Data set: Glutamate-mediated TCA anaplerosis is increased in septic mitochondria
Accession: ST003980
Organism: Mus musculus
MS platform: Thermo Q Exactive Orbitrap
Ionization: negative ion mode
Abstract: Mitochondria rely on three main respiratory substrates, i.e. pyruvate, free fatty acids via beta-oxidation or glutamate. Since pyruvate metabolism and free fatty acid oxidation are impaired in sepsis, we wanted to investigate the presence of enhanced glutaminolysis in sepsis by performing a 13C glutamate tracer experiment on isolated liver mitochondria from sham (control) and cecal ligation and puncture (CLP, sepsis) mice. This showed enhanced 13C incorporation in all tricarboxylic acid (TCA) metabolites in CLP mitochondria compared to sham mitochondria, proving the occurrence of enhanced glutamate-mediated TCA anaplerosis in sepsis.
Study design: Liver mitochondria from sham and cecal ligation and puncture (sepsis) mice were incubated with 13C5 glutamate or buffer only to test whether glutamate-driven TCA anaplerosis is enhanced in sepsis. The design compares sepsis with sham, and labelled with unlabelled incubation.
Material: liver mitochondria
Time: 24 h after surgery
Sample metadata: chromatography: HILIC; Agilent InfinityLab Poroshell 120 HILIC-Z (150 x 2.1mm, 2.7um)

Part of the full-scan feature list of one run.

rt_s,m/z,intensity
486,302.173,7.1e5
486,342.106,4.7e5
486,356.122,4.1e5
486,408.115,3.2e5
486,368.122,2.2e5
487,312.096,1.3e6
487,536.285,5.9e5
487,387.027,3.8e5
487,327.109,3.6e5
487,533.188,3.2e5
487,92.026,2.8e5
487,134.050,2.7e5
487,156.991,2.7e5
487,348.093,2.4e5
487,134.051,2.3e5
488,378.216,4.9e5
489,135.051,2.6e6
489,336.157,4.2e5
489,451.269,3.2e5
489,133.052,9.4e5
489,116.973,4.1e5
490,151.063,5.1e6
490,103.040,5.0e6
490,223.021,1.8e6
490,201.026,3.2e6
490,305.024,9.9e5
491,283.029,6.5e5
492,381.010,3.0e5
493,202.027,4.3e5
493,187.109,2.3e6
493,313.103,1.8e6
493,335.084,1.0e6
493,253.081,9.1e5
493,116.072,2.9e5
493,357.129,2.5e5
493,115.088,2.5e5
493,183.006,2.4e5
493,248.097,2.4e5
493,318.168,2.1e5
494,321.131,3.1e6
494,343.113,1.2e6
494,365.095,3.4e5
494,232.097,3.3e5
494,365.158,2.7e5
494,172.135,2.3e5
495,247.113,3.7e6
495,316.189,3.1e5
495,231.104,2.1e5
496,329.116,3.5e5
497,249.979,2.6e5
497,391.150,2.3e5
497,221.094,4.3e6
497,290.115,1.7e6
497,429.127,3.9e5
497,372.119,2.1e5
498,347.123,2.1e6
498,203.083,2.4e5
499,343.092,2.3e6
499,406.098,1.3e6
499,365.074,5.3e5
499,284.162,4.1e5
500,373.174,5.7e5
500,183.028,2.5e5
500,116.036,3.4e5
500,365.196,2.6e5
501,360.178,1.3e6
501,291.103,6.0e5
502,261.030,2.5e5
502,103.040,4.9e6
502,105.019,7.5e5
502,201.039,2.5e5
503,185.044,2.2e6
503,142.991,2.1e5
504,157.012,4.0e5
504,267.047,3.3e5
504,127.015,2.6e6
506,354.117,3.7e5
506,113.025,2.4e5
506,272.114,1.7e6
506,355.089,5.8e5
506,332.135,5.6e5
506,331.142,5.5e5
506,147.020,5.3e5
506,181.010,5.1e5
506,255.149,4.9e5
506,205.138,4.4e5
506,249.056,4.2e5
506,116.072,3.7e5
506,157.135,3.5e5
506,163.004,2.9e5
506,303.074,2.7e5
507,327.118,1.8e6
507,201.125,1.7e6
507,349.100,1.4e6
507,227.104,6.7e5
507,249.128,5.5e5
507,371.145,4.4e5
507,246.112,4.0e5
507,431.104,2.6e5
507,134.025,2.1e5
507,317.113,1.4e6
507,291.990,4.5e5
507,365.074,3.3e5
507,343.083,2.5e5
507,591.179,2.5e5
507,399.116,2.1e5
508,330.168,2.7e5
508,168.067,2.3e5
509,78.959,2.4e6
509,256.125,1.2e6
509,278.107,3.9e5
510,327.047,2.3e6
510,409.051,4.6e5
510,152.996,3.5e5
510,232.976,2.2e5
510,302.173,2.1e5
510,96.970,4.3e6
510,360.119,5.9e5
512,279.136,4.6e5
512,221.025,4.2e5
513,298.178,2.1e6
513,229.070,5.2e5
513,160.999,2.8e5
514,78.959,4.1e6
514,341.110,1.8e6
514,401.131,7.6e5
514,214.182,4.9e5
514,560.142,1.4e6
514,582.124,8.7e5
514,286.142,3.2e5
514,483.135,2.7e5
515,174.114,1.4e6
515,279.567,8.6e5
515,390.103,5.8e5
516,308.100,3.6e6
516,288.157,2.5e5
516,428.059,2.3e5
517,260.977,9.0e5
517,282.959,7.9e5
517,343.996,5.7e5
517,200.955,3.8e5
517,276.942,3.7e5
517,260.964,3.5e5
517,238.982,2.6e5
517,178.973,5.4e6
517,396.116,8.9e5
517,298.932,6.7e5
517,254.960,5.6e5
517,271.022,3.9e5
517,357.105,3.8e5
517,204.052,3.0e5
517,194.968,2.2e5
517,406.077,2.1e5
518,80.963,2.7e5
518,260.893,2.1e5
519,220.083,1.4e6
519,439.087,8.1e5
519,421.067,5.1e5
519,554.825,2.8e5
519,306.084,4.9e6
519,176.936,3.4e6
519,404.061,2.7e6
519,259.023,2.6e6
519,198.918,2.2e6
519,280.169,2.1e6
519,314.906,1.7e6
519,336.888,1.3e6
519,376.137,8.8e5
519,158.926,8.4e5
519,292.924,8.1e5
519,434.866,7.6e5
519,412.883,7.4e5
519,532.843,5.5e5
519,238.911,5.1e5
519,174.947,5.0e5
519,342.061,4.8e5
519,388.087,4.1e5
519,426.043,3.8e5
519,201.018,3.2e5
519,652.801,3.1e5
519,318.878,2.7e5
519,325.118,2.7e5
519,630.819,2.6e5
519,510.861,2.1e5
520,104.044,3.5e5
520,296.164,3.3e5
520,117.056,2.4e5
520,456.848,3.2e5
521,282.123,6.6e5
521,209.067,5.3e5
521,220.884,2.9e5
521,207.052,3.3e6
521,223.000,1.7e6
522,122.907,5.0e6
522,140.918,1.6e6
523,347.100,3.1e5
523,119.035,9.5e5
523,379.137,3.6e5
524,305.003,2.3e5
524,430.053,6.8e5
524,309.144,4.7e5
524,235.040,4.2e5
524,257.022,3.4e5
524,99.009,3.3e5
524,229.070,3.0e5
524,164.957,2.2e5
525,127.002,2.1e6
525,114.056,1.8e6
525,229.084,1.2e6
525,251.066,9.3e5
525,265.081,3.6e5
525,171.028,2.9e5
525,285.087,2.8e5
526,202.988,3.0e5
526,154.929,8.5e5
526,300.040,8.0e5
526,146.046,7.3e5
526,124.992,6.2e5
526,156.926,2.8e5
526,321.232,2.1e5
527,134.895,2.0e6
527,233.079,1.1e6
528,197.808,3.6e6
528,195.811,2.7e6
528,72.943,8.6e5
528,272.156,4.9e5
528,200.098,4.6e5
528,203.068,3.9e5
528,201.803,3.5e5
528,160.842,3.0e5
528,162.839,3.0e5
528,202.095,2.6e5
528,176.057,2.3e5
528,89.025,2.9e6
528,374.087,2.6e6
528,92.928,1.2e6
528,94.925,8.0e5
528,70.946,7.6e5
528,136.892,6.9e5
528,265.113,3.7e5
528,167.837,2.8e5
528,176.981,2.4e5
528,135.895,2.4e5
529,119.035,1.4e6
529,116.973,1.0e6
529,187.073,5.0e5
529,298.143,4.2e5
529,330.133,2.4e5
529,192.959,2.4e5
530,133.052,5.4e6
530,377.087,1.7e6
530,326.066,4.9e5
530,396.069,3.8e5
530,118.970,3.4e5
530,436.088,3.3e5
530,194.096,2.1e5
530,285.100,2.6e5
531,146.983,6.5e5
531,261.042,2.6e5
531,243.099,1.7e6
531,420.114,3.9e5
531,278.115,3.0e5
532,78.959,4.5e6
532,229.012,2.1e6
532,171.028,1.6e6
532,178.973,1.1e6
532,201.038,7.4e5
532,92.035,6.5e5
532,208.984,5.7e5
532,90.028,3.1e5
532,247.014,2.2e5
533,309.144,7.2e5
533,265.081,5.0e5
533,280.169,4.3e5
533,260.976,2.3e5
534,221.084,6.1e5
534,223.000,4.3e5
534,225.065,3.4e5
534,323.042,2.7e5
535,289.034,3.2e5
535,138.077,2.6e5
535,100.004,2.5e5
536,245.066,1.1e6
536,138.074,1.1e6
536,142.066,2.5e5
536,144.046,2.3e5
536,137.068,2.2e5
536,285.086,1.7e6
536,250.132,1.5e6
536,372.092,9.6e5
536,116.051,8.0e5
536,267.097,4.0e5
536,251.104,3.9e5
536,359.125,3.2e5
536,295.123,2.9e5
537,253.012,1.1e6
537,133.049,4.1e5
537,307.105,2.6e5
537,424.149,2.2e5
537,132.049,2.5e6
537,231.030,3.4e5
537,193.008,2.4e5
538,128.036,3.8e6
538,289.094,2.0e6
538,259.082,1.9e6
538,191.011,7.1e5
538,210.039,2.8e5
538,291.042,2.5e5
538,218.030,2.4e5
538,155.034,2.3e5
538,323.126,9.0e5
538,475.170,7.3e5
538,284.077,2.2e5
539,297.059,6.6e5
539,192.053,3.4e5
539,231.051,2.9e5
539,379.062,2.5e5
540,316.152,3.6e5
540,350.110,2.1e5
540,330.168,4.7e5
542,275.089,1.2e6
542,208.065,8.8e5
542,133.055,2.6e5
542,151.063,3.7e6
542,297.071,4.2e5
543,203.024,4.8e5
544,300.121,6.0e5
545,261.125,7.1e5
546,322.115,4.6e6
546,185.044,3.1e6
546,368.095,1.1e6
546,259.023,9.4e5
546,220.120,6.3e5
546,404.119,4.1e5
546,344.183,2.3e5
547,287.995,2.3e5
547,133.052,3.8e6
548,159.103,3.5e6
548,127.015,3.0e6
548,169.062,3.2e5
548,364.189,2.3e5
550,136.041,6.0e5
550,201.026,3.4e6
550,171.007,2.5e6
550,156.991,3.1e5
551,283.029,5.9e5
553,266.123,6.8e5
554,249.056,2.2e6
554,271.038,1.2e6
554,171.078,4.6e5
554,221.094,4.4e5
554,345.277,2.1e5
554,286.178,3.0e5
554,379.211,2.4e5
555,217.004,4.1e6
555,259.131,1.2e6
555,421.077,6.7e5
555,227.104,5.9e5
555,341.134,2.8e5
555,282.959,2.5e5
555,265.120,4.7e6
555,127.002,1.3e6
555,347.123,4.6e5
555,202.027,4.5e5
555,155.002,3.7e5
555,129.104,2.1e5
556,305.024,1.2e6
556,157.012,4.5e5
556,126.031,2.7e5
557,299.007,5.7e5
558,202.029,2.1e5
558,431.253,4.8e5
560,279.136,1.2e6
560,231.099,2.9e5
560,381.010,2.2e5
561,311.087,3.8e5
561,218.007,2.9e5
561,289.105,1.2e6
562,300.050,4.3e5
562,474.222,2.1e5
562,160.999,4.6e5
563,118.030,4.4e5
563,241.106,2.9e5
563,215.010,2.5e5
563,325.018,2.1e5
564,235.109,9.4e5
565,278.115,5.6e5
565,332.111,2.5e5
566,110.985,3.3e6
567,291.103,6.3e5
567,344.183,2.5e5
572,272.090,9.6e5
573,410.063,5.8e5
573,350.041,3.8e5
573,462.034,3.4e5
574,440.052,5.5e5
574,360.124,4.4e5
574,288.067,2.1e5
574,273.146,1.0e6
574,212.934,3.2e5
